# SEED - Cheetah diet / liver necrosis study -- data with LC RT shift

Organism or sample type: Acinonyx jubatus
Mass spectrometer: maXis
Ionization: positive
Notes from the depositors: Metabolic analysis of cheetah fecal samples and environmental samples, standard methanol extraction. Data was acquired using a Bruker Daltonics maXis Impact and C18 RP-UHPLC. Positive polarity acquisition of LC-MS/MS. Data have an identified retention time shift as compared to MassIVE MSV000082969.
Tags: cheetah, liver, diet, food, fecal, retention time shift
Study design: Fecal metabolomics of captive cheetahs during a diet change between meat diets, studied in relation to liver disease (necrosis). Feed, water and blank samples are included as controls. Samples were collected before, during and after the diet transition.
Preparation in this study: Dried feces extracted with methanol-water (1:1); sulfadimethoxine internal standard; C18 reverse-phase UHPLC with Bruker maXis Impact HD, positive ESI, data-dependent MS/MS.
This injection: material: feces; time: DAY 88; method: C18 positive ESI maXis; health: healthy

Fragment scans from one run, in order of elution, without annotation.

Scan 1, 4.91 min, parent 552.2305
107.085	6
126.019	7
175.150	6
183.119	7
272.994	6
301.150	6
393.210	8
395.224	48
396.231	14
411.206	14
413.237	100
414.242	24
429.228	7
431.254	25
432.250	6
475.183	6
493.194	93
494.199	21
509.170	6
511.202	52
512.203	20
527.196	6
549.289	6

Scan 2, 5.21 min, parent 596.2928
445.220	3
463.246	3
499.308	3
578.288	8
579.286	7
594.286	6
596.293	100

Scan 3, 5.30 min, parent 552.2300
107.086	7
133.105	4
135.115	5
357.282	4
395.227	73
396.227	13
397.272	5
413.236	100
414.242	22
415.247	5
431.245	27
432.256	8
493.192	77
494.195	25
495.192	11
497.180	5
511.204	89
512.207	21
513.198	12
529.214	78
530.217	19
531.216	14
547.225	17
548.224	5

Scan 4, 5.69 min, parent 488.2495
121.104	7
339.266	7
391.178	10
395.164	9
395.228	7
396.235	6
407.173	8
409.187	13
410.207	16
411.198	100
412.202	20
413.180	8
413.241	17
425.177	7
426.186	6
427.198	9
428.207	10
429.212	51
430.212	15
431.248	10
443.189	6
445.220	12
446.211	9
447.217	12
448.228	7
449.207	6
449.257	8
456.338	6

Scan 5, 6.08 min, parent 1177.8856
339.269	6
357.280	100
358.283	27
375.290	17
376.294	5
785.592	12
786.596	6

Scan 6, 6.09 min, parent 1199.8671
413.267	75
414.271	22
415.283	100
416.286	26
417.290	4
433.293	11
807.574	13
808.577	8

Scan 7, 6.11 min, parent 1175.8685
339.267	5
355.266	16
357.280	100
358.284	29
373.275	19
374.277	5
375.290	13
783.575	7
784.589	4
785.597	4

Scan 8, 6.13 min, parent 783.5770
195.138	5
339.265	10
355.263	24
356.267	5
357.280	100
358.284	29

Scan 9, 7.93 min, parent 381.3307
111.040	20
127.031	18
128.032	4
129.048	32
145.041	13
149.051	4
363.322	21
365.295	7
381.330	100

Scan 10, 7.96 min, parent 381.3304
111.038	16
113.016	5
121.064	6
127.031	14
129.049	28
145.043	33
159.119	5
193.087	4
313.292	4
347.285	6
348.298	5
363.317	21
364.320	6
365.300	8
381.330	100

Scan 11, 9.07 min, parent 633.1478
96.925	1
123.046	1
137.057	1
165.052	1
181.082	1
195.097	1
223.064	3
224.064	2
225.039	2
283.040	1
285.009	2
287.006	2
299.058	2
300.066	3
301.062	2
355.067	3
356.072	4
357.068	7
358.072	3
359.058	1
360.027	2
361.032	3
371.099	1
372.117	1
373.093	1
374.094	2
631.477	1
633.150	100

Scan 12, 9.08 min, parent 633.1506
73.048	3
195.102	2
223.066	5
224.064	2
225.044	3
279.121	2
283.049	5
285.008	2
287.013	3
300.062	2
301.054	2
309.136	2
355.069	3
357.072	6
358.076	3
431.090	2
633.151	100

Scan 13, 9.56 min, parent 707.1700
80.950	1
197.083	1
223.060	1
224.066	1
225.061	1
237.112	1
281.049	1
282.052	1
285.012	1
286.017	1
299.065	1
301.063	1
341.021	1
343.022	1
355.073	2
356.073	1
357.068	3
358.063	1
360.030	2
361.032	1
362.025	1
371.107	1
373.099	1
431.080	1
705.386	1
705.458	1
707.169	100

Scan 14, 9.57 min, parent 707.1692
80.948	1
123.044	1
137.096	1
149.047	2
158.966	1
197.076	1
223.065	2
224.066	2
225.059	1
226.043	1
227.040	1
281.053	2
283.051	1
287.008	1
299.065	2
300.068	1
302.062	1
342.027	1
355.069	3
356.073	2
357.064	4
359.062	1
360.032	1
361.026	1
372.101	1
373.099	1
431.082	1
707.169	100

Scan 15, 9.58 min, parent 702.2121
73.048	16
147.067	8
197.077	9
209.080	8
223.064	53
225.047	16
267.000	17
281.052	37
282.053	7
285.008	27
297.082	13
299.064	40
300.061	13
311.149	7
313.157	7
341.021	19
343.028	8
355.071	100
356.072	34
357.070	31
359.029	30
360.027	10
371.108	17
372.101	8
373.091	14
429.087	25
430.089	13
699.372	9

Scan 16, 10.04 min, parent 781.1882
73.046	1
149.047	2
167.055	1
223.065	2
224.067	1
225.064	1
281.052	2
283.049	2
285.009	2
286.011	2
287.008	2
298.087	1
299.063	4
300.071	1
301.057	2
341.020	2
343.013	2
355.073	5
356.069	5
357.068	6
359.030	3
360.032	1
361.024	2
371.103	3
372.103	1
429.094	1
431.087	2
781.187	100

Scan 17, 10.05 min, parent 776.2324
73.047	5
147.066	7
149.045	5
167.058	10
223.065	30
225.044	8
267.002	9
281.054	19
282.054	6
283.048	8
285.011	13
286.012	7
297.086	12
299.063	37
300.064	10
341.023	19
355.070	100
356.071	41
357.068	18
359.031	35
360.027	13
361.024	8
371.099	27
372.106	13
429.088	19
430.092	9
431.085	7
445.121	6

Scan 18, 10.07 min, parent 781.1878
179.071	8
211.090	6
223.060	5
269.000	4
285.010	5
299.068	7
351.171	4
355.076	12
356.067	11
357.070	7
367.206	4
431.080	5
493.239	5
779.542	5
781.188	100

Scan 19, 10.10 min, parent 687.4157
181.083	4
195.062	3
197.076	3
209.080	5
251.125	4
283.114	3
295.150	4
339.141	3
439.227	4
685.374	10
685.435	47
687.416	100

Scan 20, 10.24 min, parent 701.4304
121.068	2
123.043	4
179.103	3
193.087	3
197.080	3
211.096	4
221.115	2
223.097	2
237.105	3
283.116	2
641.509	2
698.438	2
698.478	3
698.973	2
699.348	4
699.502	3
701.429	100

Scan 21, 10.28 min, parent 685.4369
121.064	4
123.041	6
179.067	5
181.084	6
237.109	8
239.087	4
249.149	5
251.126	5
267.125	7
295.116	5
323.151	6
683.437	8
683.496	6
683.586	6
685.436	100

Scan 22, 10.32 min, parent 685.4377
123.042	13
137.061	9
154.064	5
181.082	7
193.087	5
197.077	6
209.077	6
223.096	5
237.108	4
251.131	4
267.023	5
295.150	6
307.159	5
309.174	8
683.319	4
683.428	14
683.569	5
685.434	100

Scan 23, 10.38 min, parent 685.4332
123.042	11
181.082	7
193.084	7
223.094	4
237.113	12
249.111	5
255.120	4
267.120	7
271.116	6
283.118	6
293.140	6
295.157	6
323.150	8
403.207	4
683.393	5
683.466	10
683.563	5
685.435	100

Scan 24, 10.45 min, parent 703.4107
123.043	4
209.077	4
237.109	4
355.077	5
483.225	11
484.231	5
631.311	4
645.370	20
646.378	10
655.362	4
671.385	100
672.388	58
673.396	7
685.398	18
686.395	4
701.427	7
703.410	64

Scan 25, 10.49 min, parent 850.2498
149.046	5
167.057	4
223.065	28
225.043	12
267.002	6
281.053	15
282.056	4
285.011	12
297.085	8
299.062	34
300.066	10
341.019	12
342.023	4
355.071	100
356.070	31
357.071	17
359.029	22
360.030	7
361.028	4
371.102	38
372.102	8
373.095	6
415.040	6
429.092	23
430.091	8
431.087	8
445.121	9
446.120	5

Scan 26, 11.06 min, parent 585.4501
87.979	3
123.042	6
165.052	3
181.087	4
193.085	4
195.098	3
211.093	2
233.116	3
237.112	4
239.094	4
253.108	2
267.126	3
295.150	3
337.170	2
529.389	5
582.375	11
583.280	4
583.334	3
583.387	4
585.450	100

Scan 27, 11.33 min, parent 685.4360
685.436	100

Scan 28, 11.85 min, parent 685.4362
90.979	2
123.040	3
158.964	5
179.106	2
216.923	2
221.117	2
226.953	4
323.142	2
349.155	2
369.191	2
683.443	4
683.628	3
685.435	100

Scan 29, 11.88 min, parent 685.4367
90.976	2
159.042	2
179.068	2
195.101	2
197.078	2
211.094	2
216.923	5
226.950	3
269.138	3
369.182	2
429.238	2
683.338	2
683.435	8
683.623	4
685.436	100

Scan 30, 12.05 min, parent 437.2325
80.947	8
90.976	12
96.921	6
107.966	11
121.063	8
123.043	7
127.860	5
162.998	12
179.106	7
195.971	8
205.084	9
223.095	6
237.106	6
251.093	7
305.149	6
435.220	29
437.235	100

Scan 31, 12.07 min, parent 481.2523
80.949	42
90.976	88
107.971	25
123.043	39
148.981	22
158.966	100
163.076	56
206.895	32
216.926	71
218.927	33
221.120	24
235.094	26
237.109	33
293.135	27
325.169	23
421.205	28
423.199	26
478.238	26
479.245	92

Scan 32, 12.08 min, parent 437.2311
90.978	5
107.970	4
120.985	5
123.041	6
147.014	4
162.999	8
163.075	4
175.033	4
193.086	5
195.974	9
209.078	5
216.920	5
223.103	6
235.133	5
237.114	6
249.114	8
267.122	4
363.159	4
371.162	5
434.374	4
435.179	5
435.224	18
437.237	100

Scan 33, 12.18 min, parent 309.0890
121.967	31
123.966	11
124.087	13
131.961	10
145.967	16
147.079	14
162.994	11
186.993	33
188.992	17
204.022	20
206.018	11
210.009	32
211.005	24
212.005	16
218.867	33
227.035	39
228.022	38
229.016	64
230.018	60
230.139	15
231.015	28
238.019	14
239.010	21
251.035	25
258.866	11
268.062	100
269.067	18
270.059	50
